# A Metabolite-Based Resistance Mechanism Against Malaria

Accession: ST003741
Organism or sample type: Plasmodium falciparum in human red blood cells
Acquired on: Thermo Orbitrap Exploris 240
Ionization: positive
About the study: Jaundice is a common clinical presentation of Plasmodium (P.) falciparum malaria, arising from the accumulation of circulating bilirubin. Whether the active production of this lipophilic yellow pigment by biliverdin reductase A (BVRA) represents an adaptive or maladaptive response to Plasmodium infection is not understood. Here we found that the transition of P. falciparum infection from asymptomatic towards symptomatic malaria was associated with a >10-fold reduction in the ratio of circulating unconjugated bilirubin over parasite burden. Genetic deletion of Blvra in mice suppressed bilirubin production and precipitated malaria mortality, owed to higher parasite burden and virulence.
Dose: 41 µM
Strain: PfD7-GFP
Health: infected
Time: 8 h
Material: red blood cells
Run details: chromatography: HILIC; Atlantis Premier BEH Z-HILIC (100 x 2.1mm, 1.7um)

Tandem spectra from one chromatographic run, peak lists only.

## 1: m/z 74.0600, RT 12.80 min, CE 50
|mass|INTENSITY|
|---:|---:|
|46.065|999|
|74.060|64|

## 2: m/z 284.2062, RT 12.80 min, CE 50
|mass|INTENSITY|
|---:|---:|
|51.832|805|
|56.247|894|
|94.543|999|
|96.571|841|

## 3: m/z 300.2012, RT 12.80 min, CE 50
|mass|INTENSITY|
|---:|---:|
|88.559|943|
|104.731|945|
|116.380|999|
|133.085|884|
|184.875|990|

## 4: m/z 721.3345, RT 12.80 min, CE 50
|mass|INTENSITY|
|---:|---:|
|78.386|901|
|88.574|903|
|95.030|806|
|110.072|898|
|123.227|824|
|127.358|921|
|165.727|902|
|228.435|999|
|232.438|785|
|365.610|964|

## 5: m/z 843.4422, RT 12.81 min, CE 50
|mass|INTENSITY|
|---:|---:|
|512.345|999|

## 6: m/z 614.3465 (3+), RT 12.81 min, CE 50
|mass|INTENSITY|
|---:|---:|
|161.466|975|
|164.062|825|
|256.553|803|
|376.686|999|

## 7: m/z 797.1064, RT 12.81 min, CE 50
|mass|INTENSITY|
|---:|---:|
|574.987|999|

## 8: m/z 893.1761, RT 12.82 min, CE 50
|mass|INTENSITY|
|---:|---:|
|110.071|999|
|120.080|237|
|129.102|329|
|209.103|95|

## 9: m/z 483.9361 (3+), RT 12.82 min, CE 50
|mass|INTENSITY|
|---:|---:|
|173.127|999|
|198.578|731|
|266.514|910|
|622.553|921|
|810.967|873|
|865.494|887|
|956.604|974|

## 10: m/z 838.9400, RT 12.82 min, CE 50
|mass|INTENSITY|
|---:|---:|
|157.516|999|
|337.489|915|

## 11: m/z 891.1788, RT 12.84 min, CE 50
|mass|INTENSITY|
|---:|---:|
|400.614|754|
|553.307|782|
|607.754|999|
|637.322|927|
|654.351|885|
|715.016|772|

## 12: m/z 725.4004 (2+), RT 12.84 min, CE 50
|mass|INTENSITY|
|---:|---:|
|171.150|999|
|206.076|697|
|242.810|796|
|252.834|664|
|279.849|704|
|895.840|803|
|945.976|826|
|1059.428|864|
|1169.291|899|

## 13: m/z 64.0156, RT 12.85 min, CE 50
|mass|INTENSITY|
|---:|---:|
|44.828|839|
|48.068|999|

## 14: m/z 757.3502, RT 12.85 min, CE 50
|mass|INTENSITY|
|---:|---:|
|468.880|999|
|481.350|902|
|543.286|898|

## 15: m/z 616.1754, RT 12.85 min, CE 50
|mass|INTENSITY|
|---:|---:|
|93.987|190|
|371.708|268|
|416.676|185|
|497.145|421|
|498.154|888|
|557.165|730|
|616.179|999|

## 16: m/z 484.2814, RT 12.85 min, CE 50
|mass|INTENSITY|
|---:|---:|
|55.903|284|
|59.005|264|
|72.081|999|
|84.081|355|
|110.072|423|
|129.103|296|
|142.084|329|
|173.129|436|

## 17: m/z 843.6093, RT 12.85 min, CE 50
|mass|INTENSITY|
|---:|---:|
|739.394|999|

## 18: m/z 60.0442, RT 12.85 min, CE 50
|mass|INTENSITY|
|---:|---:|
|42.034|12|
|43.018|357|
|48.447|11|
|60.044|999|

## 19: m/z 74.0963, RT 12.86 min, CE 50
|mass|INTENSITY|
|---:|---:|
|46.065|102|
|74.096|999|

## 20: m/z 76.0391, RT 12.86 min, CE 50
|mass|INTENSITY|
|---:|---:|
|44.420|812|
|50.564|784|
|58.071|726|
|72.593|819|
|76.039|999|

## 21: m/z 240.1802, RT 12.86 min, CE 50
|mass|INTENSITY|
|---:|---:|
|74.277|924|
|102.883|980|
|215.897|865|
|228.426|999|
|230.263|832|

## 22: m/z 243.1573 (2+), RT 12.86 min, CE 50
|mass|INTENSITY|
|---:|---:|
|54.149|460|
|70.065|492|
|84.044|997|
|84.081|999|
|93.189|439|
|94.127|472|
|171.748|453|
|205.368|479|
|342.187|496|

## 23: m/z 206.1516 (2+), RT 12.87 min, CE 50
|mass|INTENSITY|
|---:|---:|
|53.552|451|
|62.848|462|
|73.082|422|
|80.279|498|
|206.151|999|
|228.432|503|
|386.195|444|

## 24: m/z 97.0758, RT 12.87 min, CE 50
|mass|INTENSITY|
|---:|---:|
|97.076|999|

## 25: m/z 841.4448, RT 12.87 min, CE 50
|mass|INTENSITY|
|---:|---:|
|767.441|999|

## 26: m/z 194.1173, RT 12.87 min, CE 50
|mass|INTENSITY|
|---:|---:|
|58.065|328|
|107.049|176|
|135.022|72|
|135.044|999|
|194.118|736|

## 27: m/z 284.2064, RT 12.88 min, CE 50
|mass|INTENSITY|
|---:|---:|
|102.055|870|
|131.756|978|
|170.865|987|
|173.309|966|
|209.016|999|

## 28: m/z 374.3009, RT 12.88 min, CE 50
|mass|INTENSITY|
|---:|---:|
|50.867|980|
|56.589|863|
|68.028|869|
|156.789|964|
|157.976|999|

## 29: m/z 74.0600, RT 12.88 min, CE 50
|mass|INTENSITY|
|---:|---:|
|46.065|999|
|74.060|58|

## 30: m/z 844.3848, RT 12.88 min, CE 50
|mass|INTENSITY|
|---:|---:|
|110.071|999|
|280.708|335|
|638.778|339|
|714.235|365|

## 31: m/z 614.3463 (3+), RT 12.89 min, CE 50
|mass|INTENSITY|
|---:|---:|
|157.097|999|
|159.093|899|
|185.164|870|
|321.923|917|

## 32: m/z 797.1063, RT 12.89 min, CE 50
|mass|INTENSITY|
|---:|---:|
|639.746|999|

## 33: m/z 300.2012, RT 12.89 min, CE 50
|mass|INTENSITY|
|---:|---:|
|51.337|796|
|55.252|872|
|62.695|999|
|89.060|882|
|145.888|719|
|252.675|781|

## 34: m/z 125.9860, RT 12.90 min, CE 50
|mass|INTENSITY|
|---:|---:|
|56.938|259|
|84.960|374|
|108.044|999|
|110.026|284|

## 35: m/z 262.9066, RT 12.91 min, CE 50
|mass|INTENSITY|
|---:|---:|
|68.046|373|
|164.930|999|

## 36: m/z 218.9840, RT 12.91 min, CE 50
|mass|INTENSITY|
|---:|---:|
|71.602|156|
|84.081|999|
|101.064|178|
|128.500|183|
|136.931|336|
|144.797|165|

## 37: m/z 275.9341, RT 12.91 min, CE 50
|mass|INTENSITY|
|---:|---:|
|136.932|999|
|154.943|604|
|234.187|428|
|257.108|521|

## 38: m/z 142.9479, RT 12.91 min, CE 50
|mass|INTENSITY|
|---:|---:|
|44.055|266|
|60.043|306|
|72.081|507|
|100.112|999|

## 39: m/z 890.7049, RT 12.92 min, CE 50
|mass|INTENSITY|
|---:|---:|
|412.220|828|
|467.195|700|
|587.771|680|
|654.357|999|
|690.888|880|

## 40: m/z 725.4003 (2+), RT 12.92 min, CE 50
|mass|INTENSITY|
|---:|---:|
|171.149|999|
|250.264|897|
|283.468|741|
|383.134|758|
|512.737|804|

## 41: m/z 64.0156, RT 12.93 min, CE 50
|mass|INTENSITY|
|---:|---:|
|43.779|828|
|50.827|919|
|51.521|846|
|60.856|999|

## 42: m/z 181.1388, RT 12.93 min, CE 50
|mass|INTENSITY|
|---:|---:|
|61.059|253|
|74.078|999|
|91.960|110|
|121.087|190|
|159.195|120|
|181.139|187|

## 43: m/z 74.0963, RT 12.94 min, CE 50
|mass|INTENSITY|
|---:|---:|
|46.065|107|
|74.096|999|

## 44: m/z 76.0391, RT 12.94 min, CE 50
|mass|INTENSITY|
|---:|---:|
|49.150|502|
|76.040|999|

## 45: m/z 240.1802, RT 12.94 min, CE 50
|mass|INTENSITY|
|---:|---:|
|90.410|782|
|126.173|999|
|141.169|931|

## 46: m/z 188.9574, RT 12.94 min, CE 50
|mass|INTENSITY|
|---:|---:|
|54.531|385|
|57.044|348|
|73.772|388|
|87.552|360|
|106.905|999|
|131.613|321|

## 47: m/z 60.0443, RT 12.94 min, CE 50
|mass|INTENSITY|
|---:|---:|
|42.034|20|
|43.018|359|
|60.044|999|

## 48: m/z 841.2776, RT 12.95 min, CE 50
|mass|INTENSITY|
|---:|---:|
|561.126|752|
|654.361|865|
|767.443|999|

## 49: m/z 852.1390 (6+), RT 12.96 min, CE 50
|mass|INTENSITY|
|---:|---:|
|651.902|744|
|997.856|863|
|2628.537|968|
|4019.361|999|

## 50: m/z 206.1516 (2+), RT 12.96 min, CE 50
|mass|INTENSITY|
|---:|---:|
|54.382|282|
|57.886|254|
|66.418|251|
|84.081|359|
|97.590|309|
|125.439|260|
|172.124|275|
|206.153|999|
|213.732|271|
|239.881|236|
|242.883|230|
|291.179|289|
|330.312|261|

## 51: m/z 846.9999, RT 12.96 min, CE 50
|mass|INTENSITY|
|---:|---:|
|110.071|999|
|120.081|332|
|129.102|251|
|209.103|173|

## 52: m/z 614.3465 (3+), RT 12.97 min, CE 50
|mass|INTENSITY|
|---:|---:|
|185.167|999|
|211.412|689|
|228.414|879|
|343.614|682|
|486.192|723|
|667.227|791|

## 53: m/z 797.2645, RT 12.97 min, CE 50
|mass|INTENSITY|
|---:|---:|
|483.986|999|

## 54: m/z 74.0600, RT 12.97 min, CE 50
|mass|INTENSITY|
|---:|---:|
|46.065|999|
|74.060|60|

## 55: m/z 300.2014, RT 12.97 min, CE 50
|mass|INTENSITY|
|---:|---:|
|165.143|999|
|190.254|753|
|207.310|829|

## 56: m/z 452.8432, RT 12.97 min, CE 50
|mass|INTENSITY|
|---:|---:|
|53.531|927|
|77.418|953|
|94.433|999|
|204.072|950|
|347.526|902|
|395.317|883|
|398.760|999|

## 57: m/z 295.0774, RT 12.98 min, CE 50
|mass|INTENSITY|
|---:|---:|
|56.919|903|
|72.100|999|
|147.882|730|
|286.132|797|

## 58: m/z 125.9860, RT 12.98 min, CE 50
|mass|INTENSITY|
|---:|---:|
|48.903|331|
|67.987|305|
|72.035|341|
|108.044|999|

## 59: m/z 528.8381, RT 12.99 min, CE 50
|mass|INTENSITY|
|---:|---:|
|72.653|920|
|76.552|960|
|91.176|970|
|91.867|999|

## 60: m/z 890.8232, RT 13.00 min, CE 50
|mass|INTENSITY|
|---:|---:|
|510.004|513|
|654.361|999|
|772.419|739|
|890.831|902|
